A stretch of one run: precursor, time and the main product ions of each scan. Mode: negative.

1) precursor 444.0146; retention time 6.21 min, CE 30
59.0847=0.07
66.0616=0.07
68.0767=0.45
242.1412=0.07
362.0322=0.16
395.9113=0.09
398.0095=1.00
399.0024=0.92

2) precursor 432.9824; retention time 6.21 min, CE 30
78.0649=0.06
92.0791=0.06
133.0424=0.07
159.1689=0.06
357.8514=0.06
395.0087=0.28
397.0062=0.55
432.9820=1.00

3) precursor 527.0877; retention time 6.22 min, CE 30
85.0661=0.10
131.0716=1.00
395.0105=0.08

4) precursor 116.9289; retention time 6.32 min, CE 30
52.6449=0.77
57.9178=0.84
66.8564=0.81
79.4787=0.93
97.4380=1.00
102.6277=0.74

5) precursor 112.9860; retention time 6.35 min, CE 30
52.2955=0.84
54.2324=0.96
86.7370=0.83
104.9317=1.00

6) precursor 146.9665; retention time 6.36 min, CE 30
61.9885=1.00
87.9256=0.07
102.9489=0.18
123.9468=0.05

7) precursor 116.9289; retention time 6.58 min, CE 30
50.6476=0.83
50.7627=0.86
56.8406=0.79
61.2142=0.81
85.2300=1.00
85.2357=0.83

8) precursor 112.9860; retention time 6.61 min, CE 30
65.1044=1.00
78.7366=0.82
86.9798=0.96
106.5312=0.82
111.2294=0.83

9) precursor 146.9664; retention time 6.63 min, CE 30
61.9885=1.00
87.9255=0.06
102.9489=0.16

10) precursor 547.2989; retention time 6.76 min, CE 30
56.0084=0.25
192.9557=0.32
276.1872=0.40
547.2962=1.00

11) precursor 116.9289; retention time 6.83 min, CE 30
54.6148=0.84
62.0772=0.85
66.1101=0.86
82.7398=1.00
102.0941=0.95

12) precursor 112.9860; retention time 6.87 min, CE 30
59.9427=0.86
62.6047=1.00
100.9286=1.00
103.0977=0.82

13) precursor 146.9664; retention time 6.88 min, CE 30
61.9885=1.00
87.9253=0.10
102.9487=0.21

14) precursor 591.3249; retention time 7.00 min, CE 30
190.1706=0.80
315.3852=1.00
407.8828=0.91
546.8766=0.94
573.7515=1.00

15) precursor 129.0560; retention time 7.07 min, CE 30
55.1000=0.93
77.0581=1.00
86.3918=0.91
97.8110=0.92
123.5735=0.92

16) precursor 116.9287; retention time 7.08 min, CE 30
60.1260=0.70
92.0579=0.71
97.4392=1.00
111.5328=0.66

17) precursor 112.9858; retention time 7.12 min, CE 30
62.9026=0.99
65.7058=1.00
102.1908=0.92

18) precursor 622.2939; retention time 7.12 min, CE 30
61.9885=1.00

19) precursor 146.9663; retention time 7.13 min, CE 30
61.9885=1.00
87.9253=0.04
102.9490=0.11

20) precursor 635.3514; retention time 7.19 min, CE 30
61.9884=1.00
78.0624=0.25
97.8810=0.31
121.1269=0.26
135.9986=0.24
201.9337=0.27
247.0810=0.30
333.1242=0.49
383.3677=0.33
573.6472=0.30
633.3301=0.33

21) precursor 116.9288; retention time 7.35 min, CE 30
58.0925=0.69
84.1784=0.70
92.5372=1.00

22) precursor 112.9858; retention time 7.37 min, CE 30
50.7788=0.21
50.9310=0.17
61.3259=0.22
67.7828=1.00
67.7869=0.90
82.8228=0.18
91.4767=0.18
91.6369=0.17
97.4422=0.71
103.0785=0.19

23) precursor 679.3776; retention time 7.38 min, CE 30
60.0825=0.24
61.9884=1.00
190.0466=0.25
197.2262=0.27

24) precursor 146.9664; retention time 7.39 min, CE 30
61.9884=1.00
87.9254=0.07
102.9489=0.14

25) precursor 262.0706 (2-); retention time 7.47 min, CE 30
64.3454=0.01
67.7052=0.01
68.3444=0.01
69.9388=0.01
70.6311=0.01
77.5742=0.01
79.9572=0.02
96.9601=0.23
204.0661=0.08
262.0702=1.00
427.1806=0.04

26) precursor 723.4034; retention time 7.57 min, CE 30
51.9715=0.23
61.9884=1.00
89.0839=0.23
187.9172=0.19
421.1583=0.23

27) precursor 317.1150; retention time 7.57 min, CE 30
61.0351=0.11
122.0608=0.15
124.0769=0.33
134.0612=0.25
136.0409=0.57
136.0769=1.00
137.0484=0.11
138.0562=0.41
148.0771=0.34
149.0486=0.12
179.0804=0.10
230.1196=0.23
240.0918=0.15
255.1147=0.61
257.1649=0.12
258.1003=0.16
273.1243=0.78
282.2707=0.11

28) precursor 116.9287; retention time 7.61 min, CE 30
58.1304=0.80
64.5870=0.76
79.1518=0.96
85.5477=0.98
97.4392=0.99
97.7031=1.00

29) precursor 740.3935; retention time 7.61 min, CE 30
61.9884=1.00

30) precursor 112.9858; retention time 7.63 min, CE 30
67.7734=0.20
68.1211=0.52
68.1251=1.00
76.8846=0.19
78.0547=0.24
97.4381=0.69

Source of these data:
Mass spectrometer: Thermo Scientific Q Exactive Plus
